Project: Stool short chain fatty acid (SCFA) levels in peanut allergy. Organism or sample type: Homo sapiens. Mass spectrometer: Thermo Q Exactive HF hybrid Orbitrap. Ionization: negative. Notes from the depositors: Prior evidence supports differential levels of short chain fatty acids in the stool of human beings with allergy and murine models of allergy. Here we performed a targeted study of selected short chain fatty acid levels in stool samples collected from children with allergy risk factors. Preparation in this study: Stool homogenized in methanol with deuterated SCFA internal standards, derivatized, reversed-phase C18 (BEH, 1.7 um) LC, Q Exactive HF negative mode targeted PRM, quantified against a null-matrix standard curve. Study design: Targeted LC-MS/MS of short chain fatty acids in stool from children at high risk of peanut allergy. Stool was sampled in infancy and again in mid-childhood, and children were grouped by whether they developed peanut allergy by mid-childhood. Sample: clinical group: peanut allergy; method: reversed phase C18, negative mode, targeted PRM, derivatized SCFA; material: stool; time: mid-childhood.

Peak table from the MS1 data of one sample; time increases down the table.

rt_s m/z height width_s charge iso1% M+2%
350 282.0737 7.3e3 3 - - -
350 171.0195 5.9e3 11 - - -
350 202.9288 5.3e3 5 - - -
351 189.8704 1.7e4 30 - - -
351 304.9179 1.2e4 24 - - -
351 164.8970 1.1e4 27 - - -
351 151.0394 1.0e4 67 - - -
351 250.0473 7.2e3 3 - - -
351 321.9122 6.9e3 63 - - -
351 287.0891 6.3e3 10 - - -
351 172.9575 5.6e3 2 - - -
351 182.8997 2.2e4 69 - - -
351 213.8876 6.1e3 30 - - -
351 359.8720 6.1e3 37 - - -
351 250.8879 1.1e4 65 - - -
351 360.0516 9.1e3 3 - - -
351 265.8869 7.2e3 19 - - -
352 488.8298 1.0e4 21 - - -
352 302.0459 9.0e3 3 - - -
352 255.8581 6.5e3 2 - - -
352 219.8626 1.9e4 39 - - -
352 341.9063 6.0e3 7 - - -
352 345.8649 7.0e3 8 - - -
353 235.8622 2.1e4 30 - - -
353 283.9474 1.3e4 38 - - -
353 221.8425 8.3e3 28 - - -
353 288.0763 8.0e3 3 - - -
353 211.9182 6.3e3 22 - - -
353 323.9013 5.3e3 6 - - -
353 291.0081 8.2e3 2 - - -
353 210.9835 6.2e3 2 - - -
353 212.9108 6.1e3 3 - - -
353 189.8887 1.1e4 41 - - -
353 185.0274 5.9e3 9 - - -
353 283.0215 5.5e3 3 - - -
354 203.8443 1.9e4 35 - - -
354 256.8900 7.0e3 34 - - -
354 231.8715 6.2e3 15 - - -
354 162.8385 2.0e4 66 - - -
354 307.8912 1.1e4 66 - - -
354 253.8610 1.7e4 19 - - -
354 254.8925 9.3e3 31 - - -
354 196.8946 8.3e3 36 - - -
355 172.8297 1.3e4 31 - - -
355 235.9924 1.1e4 5 - - -
355 174.9979 9.3e3 10 - - -
355 436.0774 6.9e3 2 - - -
355 468.0882 6.8e3 2 - - -
355 258.8195 5.7e3 2 - - -
355 180.8126 5.5e3 10 - - -
355 379.8217 5.3e3 9 - - -
355 196.0695 2.5e4 1 - - -
355 259.8166 2.2e4 30 - - -
355 346.1243 2.1e4 2 - - -
355 243.0816 1.9e4 1 - - -
355 168.8357 1.6e4 61 - - -
355 259.0365 1.5e4 1 - - -
355 211.8307 1.2e4 32 - - -
355 308.9986 9.1e3 43 - - -
355 201.8019 6.9e3 6 - - -
355 184.0247 5.7e3 2 - - -
355 301.0123 5.5e3 4 - - -
355 217.0129 5.4e3 4 - - -
355 242.0140 5.3e3 2 - - -
356 170.8327 2.6e4 62 - - -
356 354.0587 1.2e4 2 - - -
356 172.8315 6.7e3 10 - - -
356 269.8456 6.7e3 32 - - -
356 311.8755 5.5e3 13 - - -
356 255.8580 6.7e3 9 - - -
356 248.0315 6.4e3 2 - - -
356 197.0566 6.3e3 4 - - -
356 252.9969 6.1e3 5 - - -
356 251.8640 1.9e4 17 - - -
356 186.9821 6.6e3 21 - - -
356 174.8283 5.7e3 8 - - -
357 189.1321 2.2e4 3 - - -
357 221.1046 1.1e4 3 - - -
357 250.0474 8.3e3 3 - - -
357 354.0699 2.1e4 3 - - -
357 327.0511 1.4e4 3 - - -
357 174.9975 7.7e3 11 - - -
357 202.9288 5.4e3 3 - - -
358 247.1382 5.8e3 1 - - -
358 219.8454 1.3e4 24 - - -
358 233.9106 6.0e3 2 - - -
358 230.9001 5.4e3 10 - - -
358 215.8867 9.7e3 19 - - -
358 212.9108 6.4e3 16 - - -
358 369.8618 5.2e3 6 - - -
359 307.9170 5.5e3 12 - - -
359 375.8787 1.2e4 50 - - -
359 177.8651 7.4e3 60 - - -
359 161.9130 5.9e3 13 - - -
359 252.9970 5.7e3 3 - - -
359 195.9068 5.6e3 8 - - -
359 314.8746 7.5e3 63 - - -
359 171.9465 6.0e3 4 - - -
359 167.0205 5.5e3 2 - - -
359 222.9158 5.2e3 10 - - -
360 214.0486 6.4e3 59 - - -
360 436.8780 5.6e3 2 - - -
360 184.8969 5.6e3 18 - - -
360 226.8979 6.8e3 64 - - -
360 217.8839 6.2e3 15 - - -
360 173.9441 5.7e3 12 - - -
360 243.9266 5.4e3 5 - - -
360 341.9062 5.3e3 3 - - -
361 227.9983 6.0e3 4 - - -
361 252.9962 6.6e3 4 - - -
361 263.8560 5.9e3 5 - - -
361 221.1045 5.8e3 2 - - -
361 156.9152 6.4e3 48 - - -
361 336.1686 8.1e3 2 - - -
361 225.0620 6.2e3 44 - - -
361 357.0849 5.8e3 2 - - -
362 346.1244 2.1e4 1 - - -
362 265.1312 1.2e4 3 - - -
362 320.0661 6.5e3 5 - - -
362 284.0894 2.2e4 4 - - -
362 350.8591 1.2e4 67 - - -
362 189.1321 1.1e4 2 - - -
362 155.8650 9.2e3 36 - - -
362 153.0162 6.9e3 16 - - -
362 191.9310 5.8e3 6 - - -
363 210.9835 5.7e3 40 - - -
363 169.0501 6.6e3 19 - - -
363 217.0129 6.1e3 10 - - -
363 203.0135 5.7e3 6 - - -
364 355.8626 6.9e3 36 - - -
364 261.1349 1.2e4 26 - - -
364 227.9983 5.7e3 6 - - -
364 255.8580 5.4e3 3 - - -
364 322.1527 5.3e3 2 - - -
364 368.0744 8.1e3 3 - - -
364 302.9916 5.7e3 6 - - -
364 201.8019 5.5e3 2 - - -
364 211.0033 5.5e3 11 - - -
364 250.1453 1.0e4 64 - - -
364 207.9849 8.8e3 11 - - -
364 160.9148 5.5e3 3 - - -
365 153.9961 1.1e4 4 - - -
365 240.9943 9.9e3 3 - - -
365 287.9132 7.7e3 63 - - -
365 341.9063 5.6e3 9 - - -
365 235.9915 1.9e4 10 - - -
365 333.8990 8.5e3 65 - - -
365 259.0365 7.8e3 2 - - -
365 196.9409 7.0e3 47 - - -
365 276.9920 6.7e3 3 - - -
365 195.9068 5.2e3 14 - - -
366 252.9966 6.1e3 6 - - -
366 203.0135 5.3e3 2 - - -
366 291.8751 6.0e3 2 - - -
366 202.9972 6.7e3 9 - - -
366 172.8316 5.5e3 10 - - -
366 307.1054 2.0e4 3 - - -
366 161.8493 5.5e3 14 - - -
366 195.9243 5.4e3 4 - - -
367 159.8862 5.8e3 18 - - -
367 389.1243 1.5e4 3 - - -
367 323.1003 1.3e4 3 - - -
367 291.0742 1.1e4 4 - - -
367 174.8284 5.9e3 7 - - -
368 296.0893 1.1e4 5 - - -
368 206.8401 7.2e3 21 - - -
368 229.9374 6.8e3 63 - - -
368 242.8748 5.8e3 13 - - -
368 191.9309 5.2e3 3 - - -
368 207.8780 9.8e3 28 - - -
368 171.9465 6.6e3 12 - - -
368 191.1447 6.3e3 2 - - -
368 182.8963 5.8e3 17 - - -
368 273.9239 5.7e3 32 - - -
370 366.1776 8.5e3 2 - - -
370 419.0133 1.6e4 2 - - -
370 259.0366 6.3e3 4 - - -
370 344.1106 1.3e4 3 - - -
370 369.9065 5.4e3 12 - - -
370 421.0112 1.3e4 3 - - -
370 174.9980 8.4e3 5 - - -
370 203.0136 6.1e3 5 - - -
371 352.1634 8.0e3 2 - - -
371 194.8555 7.6e3 51 - - -
371 283.9547 6.7e3 52 - - -
371 227.9984 5.5e3 8 - - -
371 241.1025 1.1e4 3 - - -
371 240.8710 5.6e3 19 - - -
372 287.0891 6.2e3 52 - - -
372 246.9367 6.1e3 7 - - -
372 208.9608 5.3e3 26 - - -
372 238.0834 7.9e3 2 - - -
372 204.9368 5.3e3 16 - - -
372 237.9078 5.3e3 7 - - -
373 240.9031 5.7e3 15 - - -
373 164.8356 5.3e3 13 - - -
374 291.8752 5.3e3 7 - - -
374 316.8496 6.1e3 2 - - -
374 219.9313 5.3e3 5 - - -
374 163.0395 6.0e3 19 - - -
375 276.9922 5.5e3 6 - - -
375 291.1106 1.4e4 3 - - -
375 159.1020 5.7e3 14 - - -
375 320.0643 2.5e4 3 - - -
375 381.9338 8.9e3 3 - - -
375 207.9855 7.9e3 10 - - -
375 258.0657 5.6e3 3 - - -
376 346.1244 2.0e4 1 - - -
376 366.1782 1.3e4 2 - - -
376 236.7591 6.2e3 13 - - -
376 325.0562 1.2e4 3 - - -
376 357.9549 8.6e3 3 - - -
376 295.0419 5.4e3 5 - - -
376 293.0455 1.0e4 3 - - -
376 302.9916 5.3e3 10 - - -
376 217.0130 5.2e3 12 - - -
377 336.1686 1.5e4 3 - - -
377 322.1527 1.3e4 3 - - -
377 278.1152 1.1e4 3 - - -
377 242.9900 5.3e3 15 - - -
378 212.9108 5.9e3 6 - - -
378 347.1376 7.7e3 3 - - -
378 291.0742 1.1e4 3 - - -
378 320.1185 8.6e3 3 - - -
378 174.8285 5.4e3 6 - - -
379 350.0751 8.6e3 3 - - -
379 323.0560 5.9e3 2 - - -
379 182.8963 5.5e3 25 - - -
379 182.9769 7.0e3 62 - - -
379 161.0450 5.6e3 27 - - -
380 159.0656 6.1e3 34 - - -
380 242.8749 5.9e3 22 - - -
380 170.8704 5.5e3 16 - - -
380 279.1104 1.6e4 4 - - -
380 363.8702 5.4e3 43 - - -
381 263.1505 1.4e4 40 - - -
381 281.0060 6.4e3 6 - - -
381 230.9002 6.0e3 8 - - -
381 307.0029 5.6e3 2 - - -
381 421.0471 1.1e4 3 - - -
381 207.9844 8.6e3 12 - - -
382 301.0065 6.8e3 2 - - -
382 252.0266 6.7e3 7 - - -
382 211.9925 6.1e3 60 - - -
382 237.9077 5.5e3 2 - - -
382 317.8310 7.6e3 64 - - -
382 168.9234 5.2e3 7 - - -
382 235.9906 1.9e4 12 - - -
383 266.0789 6.0e3 3 - - -
383 157.0864 7.1e3 58 - - -
383 345.8650 5.7e3 24 - - -
384 184.9182 6.9e3 23 - - -
384 181.9373 5.9e3 33 - - -
384 159.9385 5.7e3 9 - - -
385 191.1447 6.8e3 2 - - -
385 256.9555 6.6e3 31 - - -
386 174.9969 7.7e3 17 - - -
386 218.9634 7.7e3 63 - - -
386 169.0498 6.3e3 6 - - -
386 332.9227 5.8e3 41 - - -
386 235.8603 1.4e4 7 - - -
386 292.0582 1.4e4 3 - - -
387 213.8876 6.4e3 6 - - -
387 204.9368 5.5e3 10 - - -
387 229.9012 5.5e3 11 - - -
387 248.9002 5.7e3 6 - - -
387 269.8456 5.3e3 7 - - -
387 436.8781 5.3e3 8 - - -
388 153.0162 5.8e3 16 - - -
388 167.0205 5.4e3 10 - - -
388 235.8625 1.8e4 12 - - -
388 327.0589 5.7e3 3 - - -
389 207.8782 8.5e3 25 - - -
389 360.9542 7.1e3 3 - - -
389 174.0015 5.8e3 2 - - -
391 252.0993 6.9e3 4 - - -
391 206.8401 6.5e3 9 - - -
391 164.8356 5.8e3 9 - - -
391 320.9043 6.6e3 54 - - -
391 318.8755 6.5e3 42 - - -
392 179.0345 7.4e3 21 - - -
392 159.1020 6.5e3 35 - - -
392 236.7591 6.1e3 2 - - -
392 163.0395 5.4e3 16 - - -
392 206.0571 2.5e4 3 - - -
392 198.0791 1.0e4 2 - - -
392 277.0948 7.3e3 3 - - -
392 169.0497 6.7e3 7 - - -
392 294.9832 5.5e3 2 - - -
393 354.1063 7.4e3 3 - - -
393 185.0064 6.4e3 62 - - -
393 492.1824 6.1e3 5 - - -
394 186.9140 5.5e3 3 - - -
394 315.8338 9.1e3 64 - - -
394 372.9030 6.1e3 45 - - -
394 250.0838 1.4e4 3 - - -
394 336.0418 5.8e3 3 - - -
395 225.1074 2.4e4 2 - - -
395 259.0365 7.3e3 2 - - -
395 265.0110 6.0e3 16 - - -
395 155.0119 5.8e3 13 - - -
396 206.8404 5.7e3 2 - - -
396 366.1778 5.7e3 1 - - -
396 337.1161 1.7e4 3 - - -
396 221.0243 6.3e3 29 - - -
396 355.8627 5.9e3 4 - - -
396 235.0037 8.0e3 64 - - -
397 362.1003 1.6e4 3 - - -
397 276.0631 5.8e3 2 - - -
397 280.0945 8.0e3 3 - - -
397 265.0311 6.8e3 8 - - -
397 243.0097 5.5e3 18 - - -
397 316.0944 1.3e4 3 - - -
397 172.8316 5.4e3 3 - - -
398 201.0175 1.1e4 4 - - -
398 291.9033 1.9e4 3 - - -
398 299.1155 1.9e4 3 - - -
398 301.9318 1.2e4 3 - - -
398 174.9984 8.1e3 5 - - -
398 307.9687 6.9e3 2 - - -
398 152.9962 5.6e3 9 - - -
398 288.9010 5.2e3 7 - - -
399 359.9466 1.4e4 3 - - -
399 377.9515 9.8e3 3 - - -
399 247.9638 9.6e3 4 - - -
399 233.0046 8.9e3 64 - - -
399 212.0458 8.8e3 2 - - -
399 349.9178 7.7e3 3 - - -
399 256.8899 5.6e3 4 - - -
399 213.0432 5.3e3 2 - - -
399 310.9634 8.9e3 3 - - -
399 202.9972 5.3e3 8 - - -
399 217.0129 5.5e3 15 - - -
399 266.1151 9.1e3 3 - - -
400 386.2320 1.6e4 3 - - -
400 402.1177 9.1e3 3 - - -
400 171.9465 5.4e3 10 - - -
400 174.8285 5.4e3 6 - - -
400 432.2374 2.5e4 3 1 29 -
400 422.2089 1.0e4 2 - - -
400 449.2279 8.6e3 3 - - -
400 269.8456 6.3e3 15 - - -
400 230.9001 5.9e3 22 - - -
401 325.8629 1.4e4 66 - - -
401 301.0065 5.8e3 2 - - -
401 168.9805 7.8e3 59 - - -
401 190.9470 6.2e3 17 - - -
402 280.0581 1.6e4 3 - - -
402 292.9095 8.3e3 62 - - -
402 263.8899 6.4e3 9 - - -
402 184.8969 5.7e3 35 - - -
402 332.9227 5.3e3 17 - - -
402 304.0713 1.5e4 3 - - -
402 235.0202 5.7e3 39 - - -
402 331.0904 8.4e3 2 - - -
402 194.8555 6.1e3 8 - - -
402 252.9945 5.8e3 14 - - -
403 178.0618 8.7e3 3 - - -
403 238.0471 2.1e4 3 - - -
403 492.1823 7.2e3 7 - - -
403 206.8401 5.9e3 7 - - -
403 436.8781 5.9e3 10 - - -
404 249.0326 9.0e3 6 - - -
404 187.8940 6.0e3 11 - - -
404 242.8876 5.5e3 8 - - -
404 235.8595 5.5e3 3 - - -
404 159.8862 5.3e3 8 - - -
404 323.9099 5.7e3 3 - - -
404 152.9962 5.6e3 11 - - -
405 154.0139 2.2e4 4 - - -
405 292.1310 1.9e4 3 - - -
405 236.8781 5.4e3 10 - - -
405 265.0311 5.4e3 6 - - -
405 210.9998 5.6e3 7 - - -
405 269.1037 5.3e3 4 - - -
405 218.9886 1.1e4 29 - - -
405 231.0288 5.8e3 2 - - -
406 308.0531 2.0e4 3 - - -
406 319.1054 1.7e4 3 - - -
406 161.9130 6.9e3 47 - - -
406 218.8538 5.6e3 13 - - -
406 168.9233 5.7e3 7 - - -
407 195.0248 6.0e3 26 - - -
407 161.0450 5.3e3 8 - - -
408 487.1707 1.1e4 3 - - -
408 360.1402 9.6e3 3 - - -
408 357.1212 9.4e3 3 - - -
408 282.1293 6.0e3 5 - - -
408 246.9367 5.4e3 10 - - -
408 265.0111 7.8e3 10 - - -
408 411.8558 5.7e3 10 - - -
408 436.8781 5.5e3 5 - - -
408 311.8526 5.5e3 8 - - -
408 168.9057 5.3e3 2 - - -
409 165.0300 1.4e4 3 - - -
409 248.9003 5.3e3 3 - - -
409 287.0165 6.4e3 9 - - -
409 252.0630 1.5e4 4 - - -
409 273.9239 7.0e3 11 - - -
410 342.0408 9.0e3 2 - - -
